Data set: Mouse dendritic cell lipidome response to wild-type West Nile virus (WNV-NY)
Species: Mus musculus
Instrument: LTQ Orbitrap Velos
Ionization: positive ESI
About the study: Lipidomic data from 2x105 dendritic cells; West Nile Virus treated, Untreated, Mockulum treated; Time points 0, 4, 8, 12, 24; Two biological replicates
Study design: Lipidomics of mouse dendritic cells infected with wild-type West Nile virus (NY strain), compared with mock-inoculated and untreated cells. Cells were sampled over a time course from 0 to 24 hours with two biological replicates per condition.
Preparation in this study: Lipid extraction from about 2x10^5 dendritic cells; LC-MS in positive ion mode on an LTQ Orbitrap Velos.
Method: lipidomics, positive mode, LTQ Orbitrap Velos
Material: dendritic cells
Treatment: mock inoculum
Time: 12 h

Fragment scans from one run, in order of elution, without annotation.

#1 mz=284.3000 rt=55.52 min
# Product m/z,Relative (%)
102.060,6
158.152,9
193.239,5
214.145,8
247.196,6
248.235,9
249.273,44
256.224,6
266.265,31
267.191,100

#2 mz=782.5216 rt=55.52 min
# Product m/z,Relative (%)
184.075,100
219.176,100
260.167,48
303.173,23
346.179,32

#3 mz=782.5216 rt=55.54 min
# Product m/z,Relative (%)
183.983,14
219.120,4
260.118,42
303.122,8
346.144,43
564.316,100

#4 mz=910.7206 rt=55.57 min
# Product m/z,Relative (%)
227.107,29
257.299,36
282.885,47
311.272,35
604.274,27
639.374,26
650.557,100
854.614,42
893.228,44
910.716,99

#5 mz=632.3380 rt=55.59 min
# Product m/z,Relative (%)
163.074,18
174.059,31
347.209,11
440.471,100
441.390,28
575.594,8
576.307,32
613.593,15
614.561,16
615.488,7

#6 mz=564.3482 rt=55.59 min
# Product m/z,Relative (%)
219.176,100
260.167,27
346.179,26

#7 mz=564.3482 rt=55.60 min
# Product m/z,Relative (%)
219.167,10
260.155,11
346.156,100
346.769,6

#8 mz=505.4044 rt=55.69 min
# Product m/z,Relative (%)
177.117,6
249.274,6
393.297,7
407.366,6
433.446,18
447.269,7
451.450,8
469.754,5
487.410,70
488.344,100

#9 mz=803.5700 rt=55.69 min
# Product m/z,Relative (%)
184.075,31
219.176,100
220.179,63
221.183,19
268.086,5
420.944,5
457.827,5
564.307,5
608.797,5
658.776,5

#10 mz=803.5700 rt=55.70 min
# Product m/z,Relative (%)
203.087,7
204.124,6
219.130,100
220.132,77
221.130,17
729.635,6
730.448,11
785.377,9
786.444,57

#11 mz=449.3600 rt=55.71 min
# Product m/z,Relative (%)
99.083,24
141.071,80
142.061,70
289.134,28
290.167,47
291.144,56
308.164,76
309.146,100
395.319,26
431.401,86

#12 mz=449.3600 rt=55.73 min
# Product m/z,Relative (%)
85.116,55
141.080,92
142.103,70
290.163,50
291.145,63
297.276,23
308.163,78
309.196,100
395.464,27
431.429,85

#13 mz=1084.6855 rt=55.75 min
# Product m/z,Relative (%)
309.348,35
434.036,71
459.419,28
503.102,25
573.546,24
767.660,100
1040.632,35
1049.855,37
1067.288,44
1067.968,52

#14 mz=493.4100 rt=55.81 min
# Product m/z,Relative (%)
403.396,15
421.377,24
447.385,13
448.347,100
475.484,14

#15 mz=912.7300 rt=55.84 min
# Product m/z,Relative (%)
255.276,100
283.172,67
392.730,55
652.498,64
694.540,55
707.215,50
813.110,53
852.702,56
856.517,50
894.792,76

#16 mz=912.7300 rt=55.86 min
# Product m/z,Relative (%)
255.274,52
359.363,75
475.422,50
694.313,100
695.330,52
852.606,48
855.975,79
878.319,69
894.714,57
895.644,64

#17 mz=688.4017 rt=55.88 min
# Product m/z,Relative (%)
184.039,97
357.200,35
431.109,58
432.133,32
547.604,100
630.661,30
632.358,64
643.429,37
670.621,69
671.580,73

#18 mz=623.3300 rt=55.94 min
# Product m/z,Relative (%)
147.118,14
225.069,14
229.100,11
239.085,11
415.183,16
416.186,28
417.190,12
433.157,56
434.160,100
435.163,51

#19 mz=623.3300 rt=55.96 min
# Product m/z,Relative (%)
361.094,15
415.211,6
416.266,11
417.158,100
433.147,6
434.159,11
510.197,5
511.181,8
566.304,9
567.270,23

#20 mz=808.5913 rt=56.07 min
# Product m/z,Relative (%)
184.043,100
370.117,6
589.394,14
590.365,8
623.531,5
808.592,19

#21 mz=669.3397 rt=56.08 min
# Product m/z,Relative (%)
277.251,8
295.227,69
339.981,21
613.323,8
623.229,6
624.331,36
640.434,4
650.389,4
652.134,100

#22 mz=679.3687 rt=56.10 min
# Product m/z,Relative (%)
178.926,6
184.075,100
185.080,11
288.684,6
317.812,6
340.005,17
341.007,8
513.102,7
593.514,6
621.352,80

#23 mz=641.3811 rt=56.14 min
# Product m/z,Relative (%)
195.018,20
267.272,55
340.037,28
622.896,14
623.758,30
624.379,100

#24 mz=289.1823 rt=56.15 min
# Product m/z,Relative (%)
98.985,78
106.087,100
107.086,64
113.857,59
116.892,55
128.041,72
162.974,75
172.172,69
224.967,77
275.105,85

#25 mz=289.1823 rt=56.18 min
# Product m/z,Relative (%)
107.123,10
162.928,12
187.127,8
193.210,8
215.101,9
229.118,14
233.160,17
253.264,9
271.230,100
272.038,11

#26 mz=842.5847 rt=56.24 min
# Product m/z,Relative (%)
184.078,60
298.309,71
657.699,72
701.689,53
702.605,100
783.759,33
784.702,60
787.553,63
824.560,92
825.577,44

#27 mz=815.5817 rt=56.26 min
# Product m/z,Relative (%)
116.969,5
184.075,100
185.078,12
195.037,23
219.176,29
531.225,4
545.241,16
563.252,15
621.353,7

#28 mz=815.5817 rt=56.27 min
# Product m/z,Relative (%)
184.008,16
194.973,16
219.123,100
233.112,26
524.239,19
609.237,18
621.355,18
742.440,29
797.900,18
798.587,25

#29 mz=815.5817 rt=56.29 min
# Product m/z,Relative (%)
184.020,13
194.931,16
219.108,100
233.128,30
609.297,12
621.347,20
630.510,14
742.416,18
797.835,13
798.508,31

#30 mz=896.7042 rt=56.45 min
# Product m/z,Relative (%)
260.177,40
452.386,32
619.746,31
638.607,44
714.792,52
752.651,32
861.112,56
867.449,32
879.017,100
891.923,34

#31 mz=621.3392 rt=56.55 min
# Product m/z,Relative (%)
223.053,35
225.069,59
229.101,39
239.085,47
271.207,46
279.116,47
415.183,100
433.157,47
453.126,38
509.189,83

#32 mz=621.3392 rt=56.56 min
# Product m/z,Relative (%)
224.997,8
239.076,8
241.156,6
271.172,14
335.156,17
337.169,6
415.194,51
433.166,10
509.173,37
565.237,100

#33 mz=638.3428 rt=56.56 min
# Product m/z,Relative (%)
393.089,10
394.093,6
525.185,8
526.186,29
581.245,12
582.249,100

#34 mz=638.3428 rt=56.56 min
# Product m/z,Relative (%)
581.140,15
582.245,100
583.273,4
620.697,9
621.375,71

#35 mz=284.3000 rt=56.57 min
# Product m/z,Relative (%)
97.075,3
123.131,3
228.278,4
247.187,7
248.245,18
249.200,29
256.240,4
266.180,40
267.219,71
284.300,100

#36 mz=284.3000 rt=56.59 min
# Product m/z,Relative (%)
158.186,11
228.230,6
247.253,7
248.292,18
249.223,51
256.289,6
266.209,44
267.228,100

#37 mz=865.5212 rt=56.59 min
# Product m/z,Relative (%)
181.027,5
313.122,11
369.186,14
391.227,13
523.323,9
543.195,44
579.386,100
599.258,78
655.321,39

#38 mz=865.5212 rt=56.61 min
# Product m/z,Relative (%)
579.371,100
599.252,12
655.322,22
809.453,29

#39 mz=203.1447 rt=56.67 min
# Product m/z,Relative (%)
123.100,12
128.994,7
133.127,42
136.890,9
141.144,12
147.113,47
157.107,5
161.168,44
175.163,49
185.153,100

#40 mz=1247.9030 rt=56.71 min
# Product m/z,Relative (%)
719.663,4
805.579,12
806.467,4
953.763,9
969.593,5
1008.662,3
1191.673,4
1192.687,12
1203.931,3
1247.886,100

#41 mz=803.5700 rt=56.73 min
# Product m/z,Relative (%)
203.095,8
204.187,5
219.152,100
220.128,84
221.131,22
729.374,5
730.419,14
785.030,6
785.924,15
786.572,47

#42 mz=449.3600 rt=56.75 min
# Product m/z,Relative (%)
85.108,36
99.115,30
141.108,91
142.087,77
289.254,31
290.182,100
291.220,96
308.266,36
309.207,40
431.475,25

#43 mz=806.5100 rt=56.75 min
# Product m/z,Relative (%)
152.008,6
184.075,8
219.176,4
241.158,4
370.177,21
588.346,15
806.514,100

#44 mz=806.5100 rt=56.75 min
# Product m/z,Relative (%)
241.107,8
370.134,48
588.334,100
589.368,5
806.521,79

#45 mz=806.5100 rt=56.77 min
# Product m/z,Relative (%)
241.097,7
370.162,47
588.361,100
589.361,5

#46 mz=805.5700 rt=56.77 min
# Product m/z,Relative (%)
152.008,25
184.074,28
195.037,13
219.176,36
220.179,25
221.183,18
241.158,20
339.292,7
370.176,100
588.346,81

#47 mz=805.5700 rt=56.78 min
# Product m/z,Relative (%)
219.164,18
220.178,25
221.161,15
222.153,5
241.133,8
370.188,52
588.420,100
787.763,6
788.561,16

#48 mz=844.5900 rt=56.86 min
# Product m/z,Relative (%)
184.074,36
219.176,100
223.134,19
352.154,16
408.215,25
514.258,27
570.322,26
620.299,16
676.363,29
732.425,22

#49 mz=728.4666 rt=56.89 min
# Product m/z,Relative (%)
184.075,100
339.293,11
728.457,18

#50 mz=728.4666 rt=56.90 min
# Product m/z,Relative (%)
184.059,47
339.346,16
364.381,15
390.285,100
441.369,16
587.651,50
672.488,17
693.664,22
710.597,43
711.635,37

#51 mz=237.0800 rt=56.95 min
# Product m/z,Relative (%)
116.969,100
134.980,12
195.037,57
237.083,5

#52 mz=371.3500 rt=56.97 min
# Product m/z,Relative (%)
116.969,13
129.056,4
195.038,100
268.952,7
310.999,8
329.010,11
353.046,4

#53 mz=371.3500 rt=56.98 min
# Product m/z,Relative (%)
129.015,38
147.034,30
194.997,16
241.134,28
259.173,100
299.344,36
315.115,9
329.000,49
353.338,69
355.118,54

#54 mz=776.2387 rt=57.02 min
# Product m/z,Relative (%)
103.114,5
184.075,100
185.078,9
219.178,6
317.966,5
355.073,12
387.295,9
444.928,5
466.134,5
505.372,5

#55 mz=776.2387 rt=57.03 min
# Product m/z,Relative (%)
280.997,22
355.106,22
371.063,30
387.271,15
390.217,36
429.041,33
445.087,26
503.068,62
519.129,15
741.093,100

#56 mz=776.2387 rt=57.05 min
# Product m/z,Relative (%)
280.999,19
355.041,23
371.060,36
387.283,15
390.286,33
429.175,27
445.063,27
503.070,57
519.113,14
741.061,100

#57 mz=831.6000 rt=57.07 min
# Product m/z,Relative (%)
183.994,20
204.076,11
219.086,100
220.114,73
221.143,27
394.282,14
612.380,31
613.367,49
771.667,27
831.609,26

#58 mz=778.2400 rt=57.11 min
# Product m/z,Relative (%)
184.074,100
261.819,7
355.070,10
357.071,13
447.447,7
538.017,7
553.884,8
616.310,8
664.406,8
704.527,8

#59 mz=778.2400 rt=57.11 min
# Product m/z,Relative (%)
280.958,11
373.114,10
392.345,10
431.140,14
445.083,11
447.255,13
503.122,11
504.137,12
505.172,28
743.049,100

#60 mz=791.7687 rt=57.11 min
# Product m/z,Relative (%)
95.086,5
120.858,5
184.074,100
185.078,15
501.426,5
532.281,7
612.667,6
650.524,13
659.602,5
669.845,6

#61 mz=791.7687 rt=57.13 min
# Product m/z,Relative (%)
183.991,18
185.072,7
354.395,7
573.497,10
606.634,32
612.679,10
650.543,100
651.678,18
773.715,15
774.689,6

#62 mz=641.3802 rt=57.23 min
# Product m/z,Relative (%)
194.974,83
267.262,65
340.006,22
585.431,6
622.560,10
623.615,55
624.290,100

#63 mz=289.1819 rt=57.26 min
# Product m/z,Relative (%)
109.112,40
149.085,32
177.049,33
188.979,60
191.245,43
215.155,36
219.148,32
226.825,42
271.210,100
272.297,31

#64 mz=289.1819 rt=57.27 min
# Product m/z,Relative (%)
120.955,31
135.107,21
165.099,30
189.132,88
191.123,30
201.214,21
229.191,82
231.221,42
251.160,19
271.166,100

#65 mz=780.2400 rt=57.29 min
# Product m/z,Relative (%)
184.032,95
389.370,13
391.289,15
392.336,23
505.173,13
639.657,100
721.423,24
745.325,21
761.907,13
762.646,17

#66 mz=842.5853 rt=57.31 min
# Product m/z,Relative (%)
184.068,20
484.452,10
622.452,20
657.682,15
701.707,14
787.339,100
806.840,12
807.718,13
824.721,28
825.520,16

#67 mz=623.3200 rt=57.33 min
# Product m/z,Relative (%)
267.269,20
322.024,14
361.078,13
417.185,100
434.175,6
510.264,6
511.227,8
566.350,9
567.321,26
606.193,44

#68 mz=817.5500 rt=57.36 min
# Product m/z,Relative (%)
163.113,5
179.108,17
184.075,14
217.160,8
219.176,100

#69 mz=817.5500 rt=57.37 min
# Product m/z,Relative (%)
179.048,5
203.062,6
219.150,100
520.111,4
526.372,5
576.245,46
632.245,32
688.232,35
744.358,81
782.523,6

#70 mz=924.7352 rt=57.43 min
# Product m/z,Relative (%)
343.207,37
459.324,46
664.677,45
707.324,49
800.789,43
861.920,39
864.771,44
868.445,67
874.566,39
907.710,100

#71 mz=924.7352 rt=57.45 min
# Product m/z,Relative (%)
451.525,31
620.286,35
628.539,26
664.627,29
682.625,28
721.473,28
865.892,31
866.635,34
906.621,100
907.870,71

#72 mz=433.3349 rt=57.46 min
# Product m/z,Relative (%)
127.075,56
141.063,63
149.006,31
275.125,100
289.134,94
293.132,25
307.170,29
377.118,42
397.470,10
415.392,40

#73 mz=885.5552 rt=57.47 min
# Product m/z,Relative (%)
184.075,42
269.229,16
313.259,14
313.271,14
339.292,34
343.265,19
369.281,40
429.867,8
625.523,100
768.464,8

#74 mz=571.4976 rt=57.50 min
# Product m/z,Relative (%)
403.107,19
458.176,7
459.170,100
515.234,16

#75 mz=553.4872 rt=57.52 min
# Product m/z,Relative (%)
409.413,10
463.449,11
481.439,100
482.152,4
535.502,40

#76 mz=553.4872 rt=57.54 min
# Product m/z,Relative (%)
409.360,10
463.435,11
481.435,100
535.484,39

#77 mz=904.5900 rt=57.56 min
# Product m/z,Relative (%)
265.203,38
395.162,37
487.682,26
630.553,27
649.606,33
721.495,30
846.655,31
872.686,34
886.962,55
887.685,100

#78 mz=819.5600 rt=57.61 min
# Product m/z,Relative (%)
125.000,7
163.113,8
179.108,7
184.075,100
185.078,12
219.176,96
220.179,68
221.182,13

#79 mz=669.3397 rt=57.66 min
# Product m/z,Relative (%)
277.260,8
295.271,72
340.015,27
650.858,5
652.254,100

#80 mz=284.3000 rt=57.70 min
# Product m/z,Relative (%)
114.069,4
130.050,5
158.133,12
214.234,5
228.193,6
248.219,28
249.187,58
256.308,8
266.262,50
267.206,100

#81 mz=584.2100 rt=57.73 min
# Product m/z,Relative (%)
237.081,100
238.082,30
239.078,54
311.100,5
313.097,6

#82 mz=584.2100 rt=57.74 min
# Product m/z,Relative (%)
237.057,17
238.025,6
239.023,12
373.102,5
534.312,9
535.170,100

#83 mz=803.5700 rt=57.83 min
# Product m/z,Relative (%)
184.074,51
219.176,100
220.179,55
221.183,14
639.273,7
683.801,4
685.989,5

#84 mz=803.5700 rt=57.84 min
# Product m/z,Relative (%)
203.164,9
204.135,7
219.126,100
220.112,84
221.194,23
639.442,5
729.630,8
730.499,14
785.133,13
786.374,46

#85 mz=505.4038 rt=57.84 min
# Product m/z,Relative (%)
221.196,11
249.303,8
283.089,7
415.439,12
459.874,21
470.695,7
477.420,17
487.434,77
488.462,100
497.059,7

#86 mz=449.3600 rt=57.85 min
# Product m/z,Relative (%)
85.103,30
99.081,21
141.074,71
142.097,59
289.250,34
290.180,83
291.145,100
308.135,22
309.157,23
431.442,51

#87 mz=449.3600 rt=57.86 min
# Product m/z,Relative (%)
85.056,31
99.080,22
141.095,75
142.099,70
289.175,47
290.141,88
291.213,100
308.261,20
309.236,27
431.385,46

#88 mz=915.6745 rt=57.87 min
# Product m/z,Relative (%)
331.160,13
369.327,35
377.124,16
469.407,100
473.512,12
529.430,27
623.440,18
639.404,18
709.467,70
859.619,23

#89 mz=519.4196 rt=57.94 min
# Product m/z,Relative (%)
253.220,11
281.245,15
414.244,8
447.489,23
463.264,11
477.342,7
483.728,11
500.551,7
501.467,100
502.372,19

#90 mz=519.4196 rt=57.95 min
# Product m/z,Relative (%)
253.240,6
281.267,17
447.406,22
463.316,11
465.493,7
477.271,6
483.473,9
500.877,13
501.512,100
502.422,12

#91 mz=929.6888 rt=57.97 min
# Product m/z,Relative (%)
369.266,27
469.361,68
483.468,100
627.531,21
735.583,38
785.499,16
873.645,39
893.704,22
894.823,19
911.869,40

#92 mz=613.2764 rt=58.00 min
# Product m/z,Relative (%)
239.160,36
311.328,6
327.276,5
339.975,22
500.290,10
501.330,6
555.237,13
556.346,100
557.338,92
596.114,94

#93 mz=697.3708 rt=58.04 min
# Product m/z,Relative (%)
305.270,21
311.376,5
323.315,100
339.995,31
679.649,25
680.383,78

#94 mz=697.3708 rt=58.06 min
# Product m/z,Relative (%)
305.283,19
311.367,5
323.356,100
339.993,31
517.602,11
678.941,10
679.785,20
680.408,100

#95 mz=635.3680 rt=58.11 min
# Product m/z,Relative (%)
161.007,4
225.019,10
243.066,6
253.080,14
337.198,10
365.197,3
429.210,59
430.162,3
579.380,13
635.368,100

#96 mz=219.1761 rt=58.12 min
# Product m/z,Relative (%)
107.074,11
135.095,11
137.162,16
141.037,38
145.035,5
149.180,24
173.164,14
175.098,9
191.096,22
203.123,100

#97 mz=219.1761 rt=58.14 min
# Product m/z,Relative (%)
115.108,10
118.857,15
123.138,11
140.969,100
161.980,17
170.139,10
177.881,10
191.149,32
201.113,27
204.138,33

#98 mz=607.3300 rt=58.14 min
# Product m/z,Relative (%)
223.053,6
224.057,5
279.117,30
280.120,37
281.122,16
297.127,5
298.131,7
495.200,5
551.264,5
607.326,100

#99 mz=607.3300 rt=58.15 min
# Product m/z,Relative (%)
241.050,35
279.066,96
280.080,100
281.101,32
298.085,38
336.155,36
494.219,69
495.230,55
550.263,67
551.280,67

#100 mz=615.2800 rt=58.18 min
# Product m/z,Relative (%)
239.210,18
241.140,9
340.065,6
341.997,11
405.146,12
570.466,15
596.959,6
598.083,100
598.831,5
